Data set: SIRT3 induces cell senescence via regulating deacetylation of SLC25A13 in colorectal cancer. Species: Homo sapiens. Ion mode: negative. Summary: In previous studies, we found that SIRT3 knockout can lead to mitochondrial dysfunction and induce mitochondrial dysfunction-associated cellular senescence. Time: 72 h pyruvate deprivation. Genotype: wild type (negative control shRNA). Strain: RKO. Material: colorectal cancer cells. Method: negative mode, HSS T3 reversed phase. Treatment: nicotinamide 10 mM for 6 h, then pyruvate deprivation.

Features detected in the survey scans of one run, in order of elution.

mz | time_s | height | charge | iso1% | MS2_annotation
748.565 | 692 | 2.5e6 | 1 | 30 |
803.560 | 693 | 4.4e6 | - | - |
424.245 | 694 | 2.0e7 | 1 | 20 |
830.588 | 694 | 5.3e6 | - | - | PC 36:2, C44H84NO8P [M+HCOO]-
774.526 | 694 | 4.0e6 | - | - | PC 32:2, C40H76NO8P [M+HCOO]-
748.510 | 694 | 3.8e6 | - | - | C38H74NO8P [M+HCOO]-
82.952 | 695 | 5.5e6 | - | - |
475.195 | 695 | 3.8e6 | 1 | 26 |
745.547 | 695 | 3.2e6 | 1 | 44 | SM 34:2;O2, C39H77N2O6P [M+HCOO]-
134.893 | 696 | 2.9e6 | - | - |
144.922 | 696 | 2.8e6 | - | - |
420.249 | 697 | 3.7e7 | 1 | 23 |
374.243 | 697 | 1.4e7 | 1 | 23 |
474.261 | 697 | 3.3e6 | - | - | LPE 18:3, C23H42NO7P [M-H]-
452.277 | 698 | 5.0e6 | 1 | 22 |
512.297 | 699 | 1.1e8 | 1 | 26 | LPC 14:0, C22H46NO7P [M+HCOO]-
580.284 | 699 | 2.5e6 | 1 | 29 |
450.261 | 700 | 3.0e7 | 1 | 25 | LPE 16:1, C21H42NO7P [M-H]-
144.922 | 700 | 2.7e6 | - | - |
562.312 | 701 | 3.8e6 | 1 | 29 | LPC 18:3, C26H48NO7P [M+HCOO]-
586.313 | 701 | 2.4e6 | 1 | 30 | LPC 20:5, C28H48NO7P [M+HCOO]-
480.308 | 701 | 9.8e6 | 1 | 28 |
526.349 | 701 | 3.0e6 | 1 | 26 | C25H53NO8P-
82.952 | 702 | 5.3e6 | - | - |
239.127 | 702 | 2.5e6 | 1 | 16 | C13H19O4-
540.317 | 703 | 2.2e6 | - | - |
112.984 | 704 | 4.3e6 | - | - |
194.081 | 705 | 6.6e6 | 1 | 11 |
450.261 | 706 | 8.4e7 | 1 | 23 |
408.250 | 707 | 4.1e6 | 1 | 19 | C19H39NO6P-
115.919 | 708 | 8.0e6 | - | - |
144.922 | 709 | 2.9e6 | - | - |
538.313 | 712 | 1.3e8 | 1 | 28 |
1031.628 | 712 | 3.0e6 | 1 | 59 |
606.300 | 712 | 2.7e6 | 1 | 25 |
500.276 | 713 | 2.7e7 | 1 | 27 |
476.276 | 714 | 7.7e6 | 1 | 28 | LPE 18:2, C23H44NO7P [M-H]-
526.313 | 714 | 2.3e6 | 1 | 26 |
524.276 | 715 | 1.5e7 | 1 | 30 | LPE 22:6, C27H44NO7P [M-H]-
398.264 | 715 | 2.3e6 | 1 | 20 |
112.984 | 716 | 3.8e6 | - | - |
273.076 | 716 | 2.3e6 | 1 | 19 | C15H13O5-
82.952 | 718 | 6.3e6 | - | - |
588.328 | 718 | 3.3e6 | 1 | 31 | LPC 20:4, C28H50NO7P [M+HCOO]-
115.919 | 719 | 1.1e7 | 1 | 1 |
564.328 | 720 | 4.8e6 | 1 | 30 | LPC 18:2, C26H50NO7P [M+HCOO]-
476.276 | 721 | 1.6e7 | 1 | 24 | LPE 18:2, C23H44NO7P [M-H]-
612.328 | 721 | 5.4e6 | 1 | 35 |
526.292 | 721 | 4.1e6 | 1 | 29 |
315.253 | 722 | 2.3e6 | 1 | 20 | 9,10-Dihydroxystearic acid, C18H36O4 [M-H]-
480.308 | 724 | 5.8e7 | 1 | 25 |
526.313 | 724 | 3.5e6 | 1 | 28 |
82.952 | 725 | 1.2e7 | - | - |
277.143 | 728 | 9.7e6 | 1 | 17 |
117.927 | 728 | 2.6e6 | - | - |
82.952 | 729 | 1.6e7 | - | - |
388.154 | 729 | 1.1e7 | 1 | 26 |
464.276 | 730 | 3.7e6 | 1 | 27 | LPE 17:1, C22H44NO7P [M-H]-
82.952 | 732 | 1.8e7 | - | - |
452.276 | 732 | 7.3e6 | 1 | 23 |
83.023 | 732 | 4.3e6 | - | - |
100.932 | 732 | 3.9e6 | - | - |
502.292 | 736 | 3.2e6 | 1 | 28 | LPE 20:3, C25H46NO7P [M-H]-
107.034 | 736 | 2.5e6 | - | - |
144.922 | 740 | 1.6e7 | - | - |
116.919 | 740 | 4.5e6 | - | - |
233.153 | 740 | 3.4e6 | 1 | 15 |
100.932 | 741 | 6.4e6 | - | - |
145.922 | 741 | 2.2e6 | - | - |
82.952 | 742 | 1.5e7 | - | - |
99.924 | 742 | 4.0e6 | - | - |
506.323 | 743 | 4.8e6 | 1 | 26 |
134.893 | 743 | 3.0e6 | - | - |
299.258 | 743 | 2.3e6 | 1 | 21 |
128.033 | 744 | 4.8e6 | - | - |
355.157 | 744 | 4.4e6 | 1 | 19 |
452.276 | 745 | 3.8e7 | 1 | 24 | LPE 16:0, C21H44NO7P [M-H]-
478.292 | 746 | 1.7e7 | 1 | 26 | LPE 18:1, C23H46NO7P [M-H]-
433.138 | 746 | 5.8e6 | - | - |
106.039 | 748 | 2.4e7 | 1 | 6 |
145.922 | 750 | 6.8e6 | 1 | 10 |
372.159 | 750 | 3.5e6 | 1 | 27 |
317.211 | 750 | 2.9e6 | 1 | 25 | C20H29O3-
144.922 | 751 | 5.7e7 | - | - |
100.932 | 751 | 1.8e7 | - | - |
132.922 | 751 | 8.9e6 | - | - |
107.034 | 751 | 3.7e6 | - | - |
142.927 | 751 | 2.8e6 | - | - |
116.927 | 752 | 3.9e7 | - | - |
116.919 | 752 | 1.3e7 | 1 | 7 |
84.949 | 752 | 7.3e6 | - | - |
113.924 | 752 | 6.3e6 | - | - |
117.927 | 752 | 4.4e6 | 1 | 7 |
342.246 | 752 | 3.1e6 | 1 | 28 |
354.263 | 752 | 3.0e6 | 1 | 24 |
243.195 | 752 | 2.2e6 | - | - | C14H27O3-
115.919 | 753 | 1.2e8 | - | - |
100.932 | 753 | 1.6e7 | - | - |
381.172 | 753 | 1.3e7 | 1 | 26 |
99.924 | 753 | 7.0e6 | - | - |
370.258 | 753 | 6.4e6 | 1 | 20 | C20H36NO5-
281.247 | 753 | 6.1e6 | 1 | 20 |
145.922 | 753 | 5.4e6 | 1 | 13 |
117.917 | 753 | 3.4e6 | - | - |
313.237 | 753 | 3.4e6 | 1 | 19 | C18H33O4-
352.248 | 753 | 3.1e6 | 1 | 22 |
742.536 | 753 | 2.4e6 | 1 | 49 |
714.505 | 753 | 2.2e6 | 1 | 47 | PE 34:2, C39H74NO8P [M-H]-
700.526 | 753 | 2.1e6 | 1 | 47 | C39H76NO7P [M-H]-
473.280 | 754 | 1.2e7 | 1 | 31 |
464.312 | 755 | 3.0e6 | 1 | 22 | C23H47NO6P-
299.258 | 755 | 3.0e6 | 1 | 16 |
397.305 | 756 | 3.4e6 | - | - |
84.007 | 756 | 2.2e6 | - | - |
249.148 | 758 | 1.1e7 | 1 | 18 | C15H21O3-
84.007 | 760 | 2.5e6 | - | - |
89.022 | 761 | 9.8e6 | - | - |
128.033 | 761 | 5.2e6 | - | - |
319.226 | 764 | 2.6e6 | 1 | 21 | C20H31O3-
128.033 | 766 | 4.2e6 | - | - |
144.922 | 768 | 1.8e7 | - | - |
401.141 | 768 | 3.6e6 | 1 | 28 |
132.922 | 768 | 2.9e6 | - | - |
99.924 | 768 | 2.5e6 | - | - |
301.216 | 769 | 4.5e6 | 1 | 25 | C20H29O2-
128.033 | 777 | 4.0e6 | - | - |
144.922 | 780 | 1.5e7 | - | - |
327.231 | 780 | 9.9e6 | 1 | 23 | C22H31O2-
427.156 | 780 | 4.7e6 | 1 | 29 |
116.919 | 780 | 4.4e6 | - | - |
271.227 | 787 | 2.1e7 | 1 | 17 | C16H31O3-
83.023 | 787 | 4.9e6 | 1 | 4 |
84.007 | 787 | 2.7e6 | - | - |
392.243 | 791 | 5.1e6 | 1 | 22 |
403.156 | 791 | 4.7e6 | 1 | 29 |
374.232 | 791 | 4.1e6 | 1 | 18 |
376.248 | 791 | 3.4e6 | 1 | 26 |
319.226 | 791 | 3.0e6 | 1 | 23 |
335.221 | 791 | 2.9e6 | 1 | 19 |
317.211 | 791 | 2.6e6 | 1 | 20 |
303.232 | 792 | 2.1e7 | 1 | 22 |
144.922 | 793 | 4.2e7 | 1 | 1 |
116.919 | 793 | 1.2e7 | 1 | 7 |
99.924 | 793 | 5.4e6 | - | - |
324.217 | 793 | 2.2e6 | - | - |
115.919 | 794 | 1.0e8 | 1 | 0 |
297.242 | 794 | 2.4e7 | 1 | 20 |
116.927 | 794 | 2.3e7 | - | - |
100.932 | 794 | 1.4e7 | - | - |
132.922 | 794 | 6.7e6 | - | - |
113.924 | 794 | 5.1e6 | - | - |
145.922 | 794 | 4.8e6 | 1 | 9 |
342.227 | 794 | 4.6e6 | 1 | 20 | C18H32NO5-
84.949 | 794 | 4.4e6 | - | - |
107.034 | 794 | 4.3e6 | 1 | 5 |
253.216 | 794 | 2.5e6 | 1 | 19 |
326.232 | 794 | 2.2e6 | 1 | 20 |
409.200 | 795 | 7.4e6 | 1 | 27 | C25H29O5-
429.172 | 795 | 3.3e6 | 1 | 28 |
353.141 | 795 | 2.7e6 | 1 | 24 |
329.247 | 795 | 2.2e6 | - | - |
106.039 | 798 | 2.9e7 | 1 | 6 |
473.281 | 802 | 2.1e7 | - | - |
100.932 | 802 | 9.5e6 | - | - |
379.157 | 802 | 5.0e6 | 1 | 28 |
368.243 | 802 | 3.0e6 | 1 | 21 |
350.232 | 803 | 2.2e6 | 1 | 23 |
279.232 | 803 | 2.1e6 | 1 | 19 |
293.178 | 806 | 5.7e6 | 1 | 19 |
325.183 | 807 | 4.4e7 | 1 | 19 | C18H29O3S-
311.167 | 807 | 1.9e7 | 1 | 19 |
339.198 | 807 | 1.0e7 | 1 | 20 |
297.152 | 807 | 8.1e6 | 1 | 18 |
474.284 | 807 | 6.6e6 | 1 | 16 |
888.621 | 807 | 4.4e6 | 1 | 51 |
265.147 | 807 | 2.5e6 | - | - |
231.930 | 808 | 1.4e7 | - | - |
342.853 | 808 | 7.2e6 | - | - |
189.930 | 808 | 5.4e6 | - | - |
883.531 | 808 | 5.2e6 | 1 | 50 | PI 38:5, C47H81O13P [M-H]-
885.546 | 808 | 4.3e6 | 1 | 50 |
362.874 | 808 | 4.0e6 | 1 | 24 |
337.861 | 808 | 3.6e6 | - | - |
209.917 | 808 | 2.8e6 | - | - |
628.216 | 808 | 2.8e6 | - | - |
857.515 | 808 | 2.6e6 | 1 | 52 |
146.921 | 808 | 2.4e6 | - | - |
322.885 | 808 | 2.1e6 | - | - |
478.292 | 809 | 1.5e8 | 1 | 25 | LPE 18:1, C23H46NO7P [M-H]-
436.281 | 809 | 2.8e7 | 1 | 22 | C21H43NO6P-
452.276 | 809 | 1.9e7 | 1 | 22 | LPE 16:0, C21H44NO7P [M-H]-
192.927 | 809 | 1.5e7 | - | - |
464.313 | 809 | 1.4e7 | 1 | 26 | C23H47NO6P-
174.954 | 809 | 7.5e6 | - | - |
626.222 | 809 | 7.4e6 | - | - |
194.923 | 809 | 6.3e6 | - | - |
90.932 | 809 | 5.8e6 | - | - |
540.328 | 809 | 5.1e6 | 1 | 27 |
834.526 | 809 | 5.0e6 | 1 | 48 | PS 40:6, C46H78NO10P [M-H]-
546.279 | 809 | 5.0e6 | - | - |
599.318 | 809 | 4.7e6 | 1 | 29 | LPI 18:0, C27H53O12P [M-H]-
597.302 | 809 | 3.5e6 | 1 | 27 |
89.924 | 809 | 3.0e6 | - | - |
578.216 | 809 | 2.9e6 | 1 | 34 |
506.323 | 809 | 2.5e6 | 1 | 33 |
957.591 | 809 | 2.5e6 | - | - |
92.927 | 809 | 2.4e6 | - | - |
338.857 | 810 | 5.0e6 | - | - |
146.964 | 810 | 4.7e6 | - | - |
480.308 | 810 | 2.7e6 | - | - |
624.221 | 810 | 2.4e6 | 1 | 26 |
747.563 | 810 | 2.2e6 | 1 | 36 |
207.917 | 811 | 5.4e6 | - | - |
132.866 | 811 | 5.2e6 | - | - |
197.888 | 811 | 4.6e6 | - | - |
134.863 | 811 | 2.7e6 | - | - |
226.908 | 811 | 2.2e6 | - | - |
224.907 | 812 | 1.3e7 | - | - |
146.937 | 812 | 5.4e6 | - | - |
104.926 | 812 | 2.6e6 | - | - |
128.033 | 813 | 5.9e6 | - | - |
190.927 | 814 | 2.5e7 | - | - |
336.857 | 814 | 6.9e6 | - | - |
103.918 | 814 | 4.4e6 | 1 | 3 |
187.859 | 815 | 3.9e6 | - | - |
189.856 | 815 | 2.7e6 | - | - |
214.878 | 817 | 1.4e7 | 1 | 3 |
241.898 | 820 | 2.1e7 | 1 | 2 |
307.855 | 820 | 2.7e6 | - | - |
243.898 | 823 | 6.2e6 | - | - |
215.867 | 823 | 2.8e6 | - | - |
245.893 | 823 | 2.3e6 | - | - |
276.867 | 824 | 3.3e6 | - | - |
249.848 | 824 | 2.9e6 | - | - |
259.876 | 824 | 2.3e6 | - | - |
99.924 | 825 | 4.8e6 | - | - |
161.912 | 825 | 2.5e6 | - | - |
173.924 | 826 | 4.0e6 | 1 | 2 |
197.806 | 827 | 6.3e6 | 1 | 3 |
195.809 | 827 | 4.8e6 | - | - |
134.893 | 827 | 2.9e6 | - | - |
116.919 | 828 | 3.2e6 | 1 | 6 |
115.919 | 829 | 2.9e7 | 1 | 6 |
114.932 | 829 | 1.5e7 | - | - |
99.924 | 829 | 8.6e6 | - | - |
290.852 | 829 | 5.3e6 | 1 | 14 |
100.932 | 829 | 3.7e6 | - | - |
116.927 | 830 | 2.8e8 | 1 | 0 |
216.852 | 830 | 3.7e7 | - | - |
117.927 | 830 | 3.1e7 | 1 | 8 |
144.922 | 830 | 1.1e7 | 1 | 1 |
217.852 | 830 | 8.1e6 | 1 | 7 |
316.777 | 830 | 7.5e6 | 1 | 25 |
112.984 | 830 | 7.4e6 | - | - |
261.850 | 830 | 5.2e6 | 1 | 12 |
214.858 | 830 | 3.8e6 | 1 | 10 |
200.857 | 830 | 2.3e6 | - | - |
218.851 | 830 | 2.2e6 | - | - |
83.023 | 836 | 2.3e6 | - | - |
579.025 | 837 | 3.5e6 | 1 | 16 | Uridine 5'-diphosphoglucuronic acid, C15H22N2O18P2 [M-H]-
307.855 | 837 | 2.2e6 | - | - |
241.898 | 845 | 2.5e6 | - | - |
89.023 | 852 | 1.6e7 | - | - |
89.023 | 861 | 1.9e7 | - | - |
88.986 | 862 | 5.5e6 | - | - |
89.022 | 870 | 2.1e7 | - | - |
87.007 | 870 | 4.8e6 | - | - |
88.986 | 875 | 9.5e6 | - | - |
89.023 | 881 | 1.8e7 | - | - |
88.986 | 890 | 1.0e7 | - | - |
